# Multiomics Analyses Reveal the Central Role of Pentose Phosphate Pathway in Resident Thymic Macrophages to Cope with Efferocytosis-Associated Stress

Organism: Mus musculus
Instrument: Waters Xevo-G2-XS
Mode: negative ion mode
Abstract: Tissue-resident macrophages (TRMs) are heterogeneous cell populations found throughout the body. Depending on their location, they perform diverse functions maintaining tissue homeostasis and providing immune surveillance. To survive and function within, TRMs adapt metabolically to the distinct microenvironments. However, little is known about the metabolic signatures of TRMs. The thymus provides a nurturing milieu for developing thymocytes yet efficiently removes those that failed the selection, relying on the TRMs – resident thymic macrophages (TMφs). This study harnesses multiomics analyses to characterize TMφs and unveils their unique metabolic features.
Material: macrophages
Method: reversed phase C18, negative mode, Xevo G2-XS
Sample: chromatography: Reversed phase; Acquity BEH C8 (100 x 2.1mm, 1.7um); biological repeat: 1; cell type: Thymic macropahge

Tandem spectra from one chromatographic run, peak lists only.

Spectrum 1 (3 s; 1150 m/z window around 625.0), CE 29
M/Z	Rel. Int.
116.9	64
136.9	45
154.9	49
155.0	41
159.9	91
177.9	52
178.9	45
196.9	83
214.9	72
274.9	100

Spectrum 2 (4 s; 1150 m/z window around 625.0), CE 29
M/Z	Rel. Int.
116.9	58
154.9	42
155.0	39
155.0	41
159.9	85
177.9	43
178.9	46
196.9	82
214.9	66
274.9	100

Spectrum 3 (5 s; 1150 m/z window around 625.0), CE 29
M/Z	Rel. Int.
116.9	88
136.9	48
154.9	55
155.0	54
159.9	88
177.9	48
178.9	46
196.9	98
214.9	81
274.9	100

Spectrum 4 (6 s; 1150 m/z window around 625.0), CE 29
M/Z	Rel. Int.
116.9	58
136.9	37
154.9	40
155.0	41
159.9	81
177.9	48
196.9	69
214.9	48
214.9	62
274.9	100

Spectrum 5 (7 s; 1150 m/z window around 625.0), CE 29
M/Z	Rel. Int.
116.9	58
154.9	45
155.0	43
159.9	62
159.9	73
177.9	48
178.9	47
196.9	77
214.9	57
274.9	100

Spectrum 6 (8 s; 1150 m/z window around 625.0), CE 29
M/Z	Rel. Int.
99.9	30
116.9	75
136.9	33
155.0	52
159.9	82
177.9	44
178.9	37
196.9	81
214.9	67
274.9	100

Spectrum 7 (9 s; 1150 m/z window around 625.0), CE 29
M/Z	Rel. Int.
116.9	58
136.9	35
155.0	32
155.0	40
159.9	82
177.9	39
178.9	42
196.9	70
214.9	64
274.9	100

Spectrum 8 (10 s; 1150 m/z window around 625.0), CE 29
M/Z	Rel. Int.
116.9	64
154.9	43
159.9	94
177.9	48
178.9	45
196.9	91
214.9	62
214.9	78
274.9	100
274.9	97

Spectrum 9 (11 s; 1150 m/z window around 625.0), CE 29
M/Z	Rel. Int.
116.9	70
154.9	54
155.0	42
159.9	90
177.9	59
178.9	46
196.9	86
214.9	53
214.9	73
274.9	100

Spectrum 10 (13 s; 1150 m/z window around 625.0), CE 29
M/Z	Rel. Int.
116.9	58
154.9	44
155.0	45
159.9	83
177.9	49
178.9	36
196.9	84
214.9	57
214.9	60
274.9	100

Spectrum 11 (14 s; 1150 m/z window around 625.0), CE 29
M/Z	Rel. Int.
116.9	73
154.9	42
155.0	42
155.0	50
159.9	89
177.9	49
178.9	44
196.9	91
214.9	74
274.9	100

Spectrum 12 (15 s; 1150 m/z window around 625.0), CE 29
M/Z	Rel. Int.
116.9	74
154.9	44
155.0	43
159.9	76
177.9	40
178.9	49
196.9	75
214.9	54
214.9	57
274.9	100
